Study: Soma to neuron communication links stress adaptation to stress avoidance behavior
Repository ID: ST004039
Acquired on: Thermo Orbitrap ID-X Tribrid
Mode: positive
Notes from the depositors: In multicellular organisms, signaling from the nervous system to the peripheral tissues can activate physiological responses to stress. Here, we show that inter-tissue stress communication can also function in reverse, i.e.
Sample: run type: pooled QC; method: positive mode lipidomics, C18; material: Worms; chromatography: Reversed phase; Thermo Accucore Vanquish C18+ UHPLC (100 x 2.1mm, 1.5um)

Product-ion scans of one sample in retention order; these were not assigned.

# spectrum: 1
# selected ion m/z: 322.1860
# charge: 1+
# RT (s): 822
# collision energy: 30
M/Z|Intensity
74.887|1000
135.155|950
92.880|856
288.332|855

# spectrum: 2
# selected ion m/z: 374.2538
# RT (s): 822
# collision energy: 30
M/Z|Intensity
88.111|1000
65.299|811
95.449|751
53.638|712
97.065|698
150.124|694
51.219|674
104.645|659

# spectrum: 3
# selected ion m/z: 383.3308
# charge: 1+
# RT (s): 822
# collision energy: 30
M/Z|Intensity
383.328|1000
97.935|221
151.922|219
54.851|206
101.577|206
77.316|200
86.554|187
77.748|186
188.700|185
55.792|181

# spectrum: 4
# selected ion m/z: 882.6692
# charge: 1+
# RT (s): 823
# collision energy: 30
M/Z|Intensity
184.073|1000
824.615|93

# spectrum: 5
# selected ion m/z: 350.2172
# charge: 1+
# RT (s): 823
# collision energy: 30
M/Z|Intensity
136.021|1000
335.769|964
320.078|963
51.912|890

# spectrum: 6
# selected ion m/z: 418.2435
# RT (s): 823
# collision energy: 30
M/Z|Intensity
88.112|1000
302.605|930
55.691|750
139.411|713
97.701|693
83.441|665
103.541|660
188.206|647
171.626|646
63.141|593

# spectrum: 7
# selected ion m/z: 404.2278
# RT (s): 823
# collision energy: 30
M/Z|Intensity
88.112|1000
75.109|888
194.197|809
366.235|805
372.751|772
275.193|704

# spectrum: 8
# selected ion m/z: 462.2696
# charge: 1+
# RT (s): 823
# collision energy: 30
M/Z|Intensity
88.112|1000
102.128|606
57.888|573
66.916|534
266.949|519
64.962|494

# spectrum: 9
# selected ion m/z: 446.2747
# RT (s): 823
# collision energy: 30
M/Z|Intensity
88.112|1000
102.128|726
92.033|443
99.018|389

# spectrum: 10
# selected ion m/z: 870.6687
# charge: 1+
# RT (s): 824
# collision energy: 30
M/Z|Intensity
184.073|1000
812.623|85
184.093|63

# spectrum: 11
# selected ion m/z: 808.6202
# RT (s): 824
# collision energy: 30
M/Z|Intensity
184.073|1000
146.982|897
625.517|683
749.509|378
603.534|336
86.096|230
626.518|110
750.519|67
184.052|47
604.535|43

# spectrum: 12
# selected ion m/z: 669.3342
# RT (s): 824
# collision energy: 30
M/Z|Intensity
449.765|1000
180.842|843
231.068|821
71.548|802
95.423|802

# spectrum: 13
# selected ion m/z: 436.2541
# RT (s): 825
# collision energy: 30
M/Z|Intensity
149.023|1000
407.271|206
71.085|198
365.405|153

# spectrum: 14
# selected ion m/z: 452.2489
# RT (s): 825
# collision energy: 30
M/Z|Intensity
227.730|1000
302.660|908
239.150|880
110.924|827

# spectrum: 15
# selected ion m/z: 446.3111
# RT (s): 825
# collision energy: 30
M/Z|Intensity
88.112|1000
97.595|426
354.356|405
57.992|397
56.713|382
69.637|377
84.684|370
127.278|364
118.715|357
139.305|355
94.527|323

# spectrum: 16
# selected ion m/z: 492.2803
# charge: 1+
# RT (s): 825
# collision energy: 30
M/Z|Intensity
102.128|1000
97.064|598
414.073|588
55.006|579
479.354|541
79.887|527
113.059|489
193.824|468
102.934|466

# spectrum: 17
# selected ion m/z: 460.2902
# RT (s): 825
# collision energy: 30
M/Z|Intensity
159.066|1000
383.312|446
325.166|368
193.984|336

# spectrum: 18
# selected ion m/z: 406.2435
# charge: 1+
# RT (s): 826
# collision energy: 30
M/Z|Intensity
97.064|1000
204.547|945
193.345|878
111.394|872
82.780|870
387.396|859
107.505|838

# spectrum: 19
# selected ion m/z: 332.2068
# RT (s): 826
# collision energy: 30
M/Z|Intensity
88.112|1000
169.087|847
179.799|720
124.958|715

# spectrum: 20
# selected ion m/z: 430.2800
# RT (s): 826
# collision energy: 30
M/Z|Intensity
88.112|1000
78.876|667
376.407|501
167.038|485

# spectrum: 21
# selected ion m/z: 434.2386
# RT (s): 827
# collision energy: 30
M/Z|Intensity
88.112|1000
105.048|597
361.160|583
114.959|576
181.860|568
328.927|556
257.056|539
426.979|535
74.081|516

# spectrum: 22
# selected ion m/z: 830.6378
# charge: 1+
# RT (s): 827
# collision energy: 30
M/Z|Intensity
603.537|1000
184.074|467
170.059|306
150.831|227

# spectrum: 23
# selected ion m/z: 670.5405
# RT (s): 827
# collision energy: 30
M/Z|Intensity
105.341|1000
83.660|887
83.634|853
102.871|804

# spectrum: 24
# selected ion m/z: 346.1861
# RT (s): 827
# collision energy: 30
M/Z|Intensity
88.113|1000
99.044|965
120.123|876
151.085|846
248.063|816
125.027|800

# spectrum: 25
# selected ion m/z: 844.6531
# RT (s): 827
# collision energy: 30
M/Z|Intensity
184.073|1000
786.604|67

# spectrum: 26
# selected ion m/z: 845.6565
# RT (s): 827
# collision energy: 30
M/Z|Intensity
184.073|1000
663.531|666
146.982|509
787.505|200
641.551|172
185.077|81

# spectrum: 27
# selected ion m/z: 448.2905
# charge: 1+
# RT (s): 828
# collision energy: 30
M/Z|Intensity
88.112|1000
340.102|310
106.903|299
112.000|273

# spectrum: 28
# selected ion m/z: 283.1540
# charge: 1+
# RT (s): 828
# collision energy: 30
M/Z|Intensity
66.960|1000
161.896|995
124.944|964
72.897|964
106.133|927
108.928|909
211.196|908
98.071|896
272.716|882
58.062|881
278.929|866
52.995|860
53.908|847
202.880|834
83.956|828
96.974|818
96.983|814
193.849|814
194.884|814
114.004|812
139.182|804
93.068|802

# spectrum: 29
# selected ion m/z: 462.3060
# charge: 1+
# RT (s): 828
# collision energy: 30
M/Z|Intensity
88.112|1000
323.752|864
308.250|707
137.972|646

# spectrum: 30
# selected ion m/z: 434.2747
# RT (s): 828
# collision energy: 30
M/Z|Intensity
101.006|1000
191.981|994
133.884|970
308.284|931
62.970|924
